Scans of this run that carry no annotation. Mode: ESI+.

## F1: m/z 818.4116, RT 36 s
119.0858  20; 135.0834  3; 267.1249  2; 281.1397  6; 295.1280  2; 387.1811  20; 404.2085  13; 413.8893  2; 413.9153  5; 415.2124  100; 432.2396  56; 438.2089  2; 453.1720  3; 454.1732  1; 460.2682  3; 472.1767  1; 474.2766  4; 502.2773  5; 502.3177  47; 514.1852  7; 514.3202  34; 818.4138  21

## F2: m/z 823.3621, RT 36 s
135.0821  1; 267.1251  2; 281.1394  5; 295.1186  1; 387.1795  11; 387.2088  2; 397.2050  1; 404.2085  7; 409.1634  22; 409.2036  1; 409.3006  2; 415.2127  73; 432.2402  27; 437.1947  100; 453.1702  12; 454.1734  3; 502.3161  18; 514.1808  2; 514.3135  9; 818.4184  11; 823.3695  21

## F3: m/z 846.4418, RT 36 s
119.0865  12; 135.0812  4; 281.1400  9; 295.1187  2; 397.2022  2; 413.8906  1; 415.2125  100; 432.2397  42; 846.4453  24

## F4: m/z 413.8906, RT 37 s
119.0837  20; 133.0683  4; 263.1282  7; 277.1357  3; 344.2698  19; 397.0969  3; 397.2000  100; 397.3065  4; 397.3515  2

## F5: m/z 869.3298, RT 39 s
437.1944  6; 453.1687  43; 454.1725  65; 455.1696  100

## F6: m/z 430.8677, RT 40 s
97.0669  3; 117.0708  2; 119.0856  37; 120.0883  5; 129.0537  4; 133.0641  100; 135.0802  15; 147.0633  4; 169.1060  2; 211.1476  2; 279.1214  19; 281.1379  7; 297.1330  63; 367.2987  3; 377.2983  3; 395.2969  7; 396.2066  5; 413.1974  5; 413.2927  2; 413.3075  2; 414.1970  7; 415.2123  45

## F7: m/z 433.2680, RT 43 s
69.0349  2; 107.0861  4; 108.0894  2; 119.0860  61; 120.0891  34; 129.0545  2; 133.0646  2; 134.0678  1; 135.0806  27; 136.0837  14; 147.0648  2; 281.1384  7; 282.1419  10; 295.1184  1; 296.1209  2; 398.2046  2; 415.2109  3; 416.2154  100

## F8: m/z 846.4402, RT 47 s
119.0859  9; 135.0805  3; 281.1389  6; 295.1181  1; 397.2015  1; 415.2121  100; 432.2396  25; 846.4446  11

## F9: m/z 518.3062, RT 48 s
102.1266  1; 103.0865  1; 119.0854  40; 129.0524  2; 132.1363  2; 133.0652  2; 135.0800  15; 147.0630  3; 165.0742  3; 279.1258  2; 281.1415  8; 295.1328  2; 297.1307  4; 331.1278  1; 415.2111  100; 437.1918  3; 471.7503  2; 473.1446  4; 473.2649  99; 473.3401  3; 501.2849  42; 518.3094  29

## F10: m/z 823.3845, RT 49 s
409.1748  19; 415.2128  4; 437.1938  100; 453.1683  7; 454.1714  5; 455.1692  12; 501.2835  2; 518.3054  2; 823.3787  38

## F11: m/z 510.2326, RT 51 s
165.0302  2; 175.0155  3; 231.0781  1; 275.0667  1; 313.1212  1; 321.0272  2; 331.1308  22; 339.0411  2; 369.1860  1; 377.0911  9; 387.1915  12; 394.0899  1; 395.1023  24; 433.1547  13; 450.1514  1; 451.1640  71; 451.7218  1; 453.1668  100; 493.2110  73; 510.2396  13

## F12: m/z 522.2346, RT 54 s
260.9918  5; 337.0236  11; 393.0863  38; 397.2013  2; 442.2597  7; 449.1490  100; 453.1439  1; 466.1753  2; 505.2164  2; 509.2058  2; 522.2390  10

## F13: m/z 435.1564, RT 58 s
119.0853  4; 120.0898  1; 133.0638  8; 137.0817  1; 251.1261  16; 251.1610  1; 279.1243  2; 282.1819  1; 385.2090  2; 395.1854  1; 398.2047  2; 413.1988  2; 415.2099  4; 418.2147  1; 430.1496  2; 430.2574  16; 430.2980  1; 430.3319  1; 435.1570  100

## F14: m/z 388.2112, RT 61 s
119.0843  2; 129.0504  1; 133.0667  2; 157.0999  3; 163.0757  13; 175.0149  10; 185.1313  3; 203.1425  2; 231.0767  2; 259.0655  1; 259.0798  4; 313.2313  3; 315.1367  24; 343.1532  8; 355.1136  2; 365.1333  13; 371.1982  42; 371.3036  2; 371.3232  1; 372.3142  24; 381.1090  60; 388.2115  100

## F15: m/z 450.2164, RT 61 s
119.0853  57; 135.0806  10; 233.1135  4; 234.1199  4; 234.1370  3; 293.0362  3; 315.1267  8; 349.0906  9; 349.1041  13; 371.1921  3; 381.1118  3; 388.2122  13; 394.0822  6; 397.3122  6; 401.2107  23; 401.3173  5; 405.1565  6; 405.1787  4; 415.2722  3; 415.3154  3; 433.1765  100; 450.2174  32

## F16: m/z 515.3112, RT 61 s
59.0622  21; 100.1139  1; 101.1076  2; 119.0913  1; 184.0805  1; 293.0331  1; 299.1075  1; 349.0999  3; 388.2162  2; 394.0864  2; 397.3024  1; 401.2097  2; 405.1605  2; 415.3291  1; 416.2178  1; 433.1759  16; 450.2144  7; 450.3008  2; 497.2820  1; 498.2588  1; 513.6981  1; 515.3140  100

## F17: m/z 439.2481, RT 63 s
119.0859  16; 133.0632  1; 133.0685  1; 175.1452  2; 193.1562  1; 199.1706  1; 221.1899  1; 235.2411  8; 245.2266  11; 253.2550  8; 261.1123  11; 263.2372  10; 281.2451  12; 292.9808  1; 298.3210  2; 299.2586  100; 305.1761  5; 316.1444  2; 316.2783  2; 316.3251  1; 368.3093  1; 439.2544  5

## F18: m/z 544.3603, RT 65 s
88.1124  19; 124.9995  4; 161.1330  3; 184.0733  100; 261.1104  6; 263.1287  8; 415.2146  3; 439.1224  3; 439.2510  12; 440.1285  4; 454.1124  4; 457.2575  11; 457.2888  3; 468.3130  5; 469.0933  4; 484.1217  7; 484.3018  5; 485.3455  3; 502.1303  5; 502.3182  90; 526.3296  7; 527.1851  3

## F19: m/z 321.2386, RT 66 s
135.0785  2; 149.0219  20; 150.0245  2; 169.0947  1; 205.0832  5; 215.1566  4; 280.1673  3; 297.3255  41; 297.3450  5; 313.0414  1; 313.1375  2; 313.1925  5; 313.2349  4; 313.2599  4; 321.2390  100

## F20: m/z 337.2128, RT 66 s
59.0646  14; 119.0890  3; 133.0629  21; 159.1191  11; 187.1102  7; 205.0886  4; 250.1554  5; 255.1942  5; 279.2260  5; 297.3241  19; 321.2383  100; 337.2177  43

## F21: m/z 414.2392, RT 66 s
69.0344  3; 83.0504  2; 95.0515  5; 117.0701  2; 119.0854  27; 129.0547  4; 133.0640  16; 135.0800  22; 145.0994  4; 149.0948  3; 156.0960  2; 157.1029  4; 171.1155  5; 173.0960  4; 199.1112  5; 201.1281  3; 207.1008  14; 247.1294  4; 263.1273  66; 355.2142  2; 397.2006  100; 414.2383  10

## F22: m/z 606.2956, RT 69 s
104.1075  1; 146.9805  1; 162.9551  2; 385.2721  2; 407.2552  3; 487.2203  1; 531.2478  22; 547.2219  25; 588.4290  1; 590.3212  40; 604.3457  1; 606.2960  100

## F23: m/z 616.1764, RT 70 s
498.1474  2; 531.2508  1; 547.2219  4; 557.1619  13; 590.3200  1; 606.2935  14; 614.2054  1; 616.1761  100

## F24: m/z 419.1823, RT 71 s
85.1021  1; 135.0824  1; 136.0861  1; 143.0118  2; 199.0726  13; 207.1110  2; 209.1012  1; 225.0902  3; 241.0422  4; 265.1310  1; 299.1620  47; 299.2212  2; 301.1442  11; 356.9831  4; 399.2062  15; 399.2520  100; 399.3293  67; 419.1814  44

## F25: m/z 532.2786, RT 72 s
104.1080  3; 145.0990  2; 185.1355  1; 287.2529  2; 337.2776  1; 354.2757  2; 354.2913  1; 385.2744  100; 457.2325  9; 467.2739  2; 473.2035  5; 508.2873  3; 512.3357  3; 515.3788  3; 516.3093  14; 526.2932  54; 526.3555  3; 532.2818  27

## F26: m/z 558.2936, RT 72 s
86.0966  1; 146.9803  4; 162.9549  4; 337.2746  12; 359.2599  2; 385.2713  2; 457.2312  1; 481.7146  2; 483.2479  31; 499.2228  20; 525.1722  2; 526.2921  3; 532.2784  4; 540.6010  2; 541.3782  1; 542.3216  96; 542.4202  1; 544.8944  1; 558.2960  100

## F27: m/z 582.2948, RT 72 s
104.1067  1; 146.9814  3; 162.9552  2; 361.2734  2; 383.2580  6; 483.2524  1; 499.2239  1; 507.2488  47; 523.2244  22; 542.3220  3; 558.2981  5; 564.5158  2; 566.3233  75; 567.3173  1; 582.2959  100

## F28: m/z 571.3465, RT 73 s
124.9995  7; 184.0733  100; 185.0746  2; 186.0787  2; 258.1081  1; 526.3267  12; 544.3426  31; 571.3483  24

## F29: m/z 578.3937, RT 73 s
104.1057  2; 124.9991  3; 184.0735  68; 185.0766  7; 186.0765  6; 451.1597  2; 502.3316  2; 507.2446  3; 520.3392  100; 522.9326  1; 526.3303  12; 531.2515  9; 544.3403  37; 553.3432  8; 566.3245  7; 566.3596  1; 571.2276  2; 571.3488  88; 578.3911  20

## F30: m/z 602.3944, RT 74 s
104.1073  2; 124.9981  1; 184.0723  35; 502.3275  2; 507.2446  1; 520.3407  21; 526.3284  5; 531.2578  2; 544.3397  100; 566.3150  2; 571.3492  8; 578.3977  2; 590.3159  2; 602.3924  11

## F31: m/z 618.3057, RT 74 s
104.1064  1; 184.0726  27; 240.1045  1; 337.2050  2; 439.1965  1; 499.2117  2; 502.2582  2; 520.3367  12; 526.3273  8; 542.6082  1; 544.3388  100; 558.2878  6; 559.1731  4; 571.3457  3; 578.3893  2; 602.3298  5; 602.3949  9; 618.3069  44

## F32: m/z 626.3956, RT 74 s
184.0726  21; 337.2051  4; 439.1898  2; 473.2007  3; 499.2151  2; 502.2642  3; 520.3341  4; 520.3554  2; 526.3411  3; 544.3401  36; 550.3303  5; 558.2864  8; 558.3162  2; 559.1735  7; 566.3170  3; 568.3406  100; 602.3326  3; 602.3942  4; 618.1832  34; 618.2496  2; 618.3054  36; 626.3901  8

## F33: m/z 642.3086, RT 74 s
104.1086  3; 184.0732  13; 343.1952  8; 467.1858  2; 479.1824  2; 505.1866  3; 507.2358  2; 526.2632  11; 526.2837  4; 544.3395  19; 550.3285  9; 558.2858  3; 559.1609  2; 566.5242  2; 568.3401  100; 571.3534  2; 582.2885  24; 618.1846  15; 618.3081  15; 626.3265  17; 626.3863  4; 642.3060  91

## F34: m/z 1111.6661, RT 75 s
184.0728  2; 520.3364  1; 526.3300  1; 544.3396  10; 568.3402  7; 647.4373  1; 1087.6720  22; 1088.6770  1; 1111.6714  100

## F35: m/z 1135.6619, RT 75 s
184.0730  3; 544.3412  14; 550.3297  1; 566.3168  1; 567.3210  1; 568.3401  26; 616.1752  3; 671.4396  1; 1087.6659  3; 1111.6730  100; 1112.6752  3; 1135.6735  98

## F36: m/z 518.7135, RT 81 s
88.1127  2; 104.1081  11; 125.0004  7; 146.9787  4; 184.0715  100; 313.2735  11; 473.1986  21; 474.2078  6; 500.3273  8; 501.3206  3; 502.3321  9; 503.3372  1

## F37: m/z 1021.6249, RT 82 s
184.0721  3; 483.2466  12; 502.3292  2; 520.3401  100; 542.3209  13; 544.3387  22; 1021.6255  42

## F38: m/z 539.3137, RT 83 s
86.0980  4; 104.1072  43; 184.0714  14; 216.9767  4; 240.0981  15; 313.2752  4; 319.1938  10; 337.2046  29; 337.2732  20; 439.1881  4; 443.1837  4; 443.2580  5; 455.1825  4; 473.1987  58; 474.2017  5; 499.2114  11; 502.2616  18; 502.3286  100; 503.3329  12; 509.7754  4; 520.3396  14; 539.3130  90

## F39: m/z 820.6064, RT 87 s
133.0849  3; 177.1120  2; 184.0731  2; 221.1374  1; 265.1632  1; 451.1619  1; 459.2475  1; 502.3291  2; 518.3204  2; 520.3396  19; 542.3236  3; 578.3262  1; 578.3934  1; 635.3860  10; 803.5734  2; 817.9597  1; 820.6006  100

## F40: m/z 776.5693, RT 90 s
89.0595  1; 124.9986  1; 133.0853  3; 177.1109  2; 184.0726  13; 221.1375  1; 518.3187  1; 547.3329  1; 552.3414  2; 570.3538  28; 591.3580  13; 616.1765  1; 716.2719  1; 759.5464  2; 776.5723  100

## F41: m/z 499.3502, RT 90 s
60.0791  1; 71.0745  1; 86.0975  1; 104.1071  3; 105.1234  2; 124.9983  3; 184.0724  28; 185.0756  17; 186.0768  22; 187.0800  6; 481.3345  8; 482.3746  1; 496.3436  4; 497.7541  3; 499.3471  100

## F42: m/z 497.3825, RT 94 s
60.0829  1; 86.0976  4; 87.1007  1; 104.1080  17; 105.1108  5; 124.9999  7; 184.0737  100; 185.0766  35; 258.1104  2; 313.2737  2; 314.2778  6; 400.3436  1; 420.2599  2; 479.3341  43; 495.7563  4

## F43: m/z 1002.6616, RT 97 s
177.1110  1; 184.0726  2; 371.2272  16; 459.2487  3; 478.3299  3; 496.3392  33; 497.3407  5; 498.3418  2; 510.3531  2; 518.3227  17; 519.3245  3; 539.4153  3; 556.4409  47; 599.4424  2; 845.4000  1; 991.6735  100; 992.6774  31; 1002.6609  12

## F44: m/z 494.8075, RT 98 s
125.0019  4; 163.0185  3; 165.0313  2; 183.0384  2; 184.0715  9; 217.1373  2; 239.2409  1; 337.2708  2; 337.2851  7; 377.0984  2; 405.1234  4; 419.2550  13; 436.1737  4; 461.1803  3; 478.3279  100; 479.9490  3

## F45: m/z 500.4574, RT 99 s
125.0019  2; 184.0728  28; 185.0762  14; 186.0775  12; 187.0804  2; 315.2797  2; 480.3365  13; 482.3364  3; 498.3450  100

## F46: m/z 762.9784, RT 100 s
104.1072  5; 124.9990  2; 184.0733  28; 478.3285  5; 496.3408  3; 510.3546  1; 534.2930  3; 552.3451  13; 568.5299  1; 570.3558  100; 762.9814  13

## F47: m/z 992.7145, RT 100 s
184.0731  13; 478.3286  8; 479.3324  8; 496.3402  100; 497.3440  93; 599.4395  5; 600.4429  8; 762.9815  11; 763.4829  7; 989.4948  10

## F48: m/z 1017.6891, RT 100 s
184.0730  2; 478.3295  1; 496.3402  11; 497.3443  4; 522.3560  6; 992.6766  10; 1014.4224  1; 1017.6879  100

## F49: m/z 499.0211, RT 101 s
104.1080  16; 105.1107  7; 125.0001  5; 133.0851  5; 177.1110  6; 184.0728  56; 185.0762  29; 186.0771  32; 187.0813  9; 239.1514  4; 283.1746  86; 313.2724  11; 314.2811  2; 315.2822  4; 316.2802  5; 325.3604  8; 451.3635  27; 454.2934  10; 468.3902  100; 480.3339  10; 481.3360  22; 496.3464  3

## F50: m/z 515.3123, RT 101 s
104.1073  15; 125.0009  3; 184.0721  14; 185.0751  8; 186.0780  8; 187.0798  3; 240.1014  2; 283.1731  5; 313.2759  5; 419.2533  4; 449.1962  6; 468.3904  13; 475.2110  4; 478.2601  4; 478.3284  16; 479.3334  4; 480.3388  4; 481.3417  12; 496.3423  3; 498.3479  22; 499.3484  100; 515.3116  6

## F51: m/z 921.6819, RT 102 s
367.2881  1; 400.3437  1; 425.0125  1; 426.3574  50; 496.3409  3; 497.3614  1; 515.3122  4; 528.3223  2; 533.3453  27; 534.2891  1; 918.7580  1; 921.6885  100

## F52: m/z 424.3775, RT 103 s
89.0604  11; 133.0857  22; 151.0954  3; 177.1114  6; 195.1230  3; 239.1490  100; 407.3367  35

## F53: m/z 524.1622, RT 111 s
104.1069  9; 105.1113  4; 125.0003  6; 184.0733  100; 185.0760  18; 186.0778  12; 492.3454  6; 505.3515  2; 506.3494  26; 510.3564  78

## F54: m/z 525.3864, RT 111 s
104.1072  9; 105.1092  5; 124.9971  6; 126.0052  3; 184.0734  100; 185.0751  43; 186.0781  40; 187.0806  7; 259.1154  4; 339.2901  3; 341.2988  4; 447.2851  7; 505.3481  6; 505.3611  3; 505.3714  2; 506.3504  46; 507.3570  22; 510.3595  36; 522.3644  4; 523.3609  29; 523.6878  3; 523.7014  4

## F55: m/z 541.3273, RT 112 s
104.1066  10; 184.0723  14; 185.0766  8; 186.0775  7; 187.0800  2; 240.0969  3; 258.1071  2; 339.2856  2; 340.2914  2; 448.2796  1; 475.2112  6; 504.2801  4; 504.3475  13; 505.3515  2; 506.3452  8; 507.3588  10; 510.3551  4; 523.3595  8; 524.3613  56; 525.2965  2; 525.3613  100; 541.3323  3

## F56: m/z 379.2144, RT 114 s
298.2740  14; 319.1956  25; 337.2057  100; 338.2115  2; 351.2216  3; 355.2165  5; 360.2235  3

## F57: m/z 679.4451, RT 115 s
133.0859  1; 177.1125  2; 327.2021  1; 371.2289  1; 415.2548  15; 597.4622  2; 614.1796  2; 614.3542  1; 614.4839  57; 618.1823  1; 619.1898  5; 621.4094  1; 679.4420  100

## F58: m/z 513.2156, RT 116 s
184.0725  2; 185.0768  2; 186.0767  2; 250.9833  1; 325.2117  6; 325.3572  3; 393.1803  1; 453.2962  1; 455.6929  1; 457.1519  100; 495.3496  1; 513.2139  30

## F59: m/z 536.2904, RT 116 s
117.0121  2; 147.0199  2; 165.0310  6; 183.0414  11; 184.0716  7; 229.0017  25; 379.1069  7; 393.1783  3; 435.1696  74; 435.2099  2; 435.2722  1; 453.2998  1; 455.6882  2; 457.1520  100; 477.2127  3; 491.2326  17; 512.3635  2; 513.2142  27; 513.3644  22; 513.4144  3; 519.2667  2; 536.2925  18

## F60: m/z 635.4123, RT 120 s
133.0840  1; 178.1158  1; 184.0733  6; 371.2282  4; 372.2321  9; 373.2309  11; 489.2357  2; 513.2744  1; 531.1791  1; 531.2689  2; 548.3134  5; 548.3695  16; 554.3638  1; 555.4424  4; 572.2711  1; 572.3190  1; 572.3688  28; 572.4637  66; 572.5047  1; 618.1869  4; 633.3690  1; 635.4119  100

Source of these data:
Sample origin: Mus musculus
Study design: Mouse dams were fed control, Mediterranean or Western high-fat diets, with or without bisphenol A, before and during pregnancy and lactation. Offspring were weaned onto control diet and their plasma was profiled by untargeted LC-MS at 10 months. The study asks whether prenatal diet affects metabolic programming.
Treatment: maternal control diet plus BPA
Material: plasma
Time: 10 months
Study: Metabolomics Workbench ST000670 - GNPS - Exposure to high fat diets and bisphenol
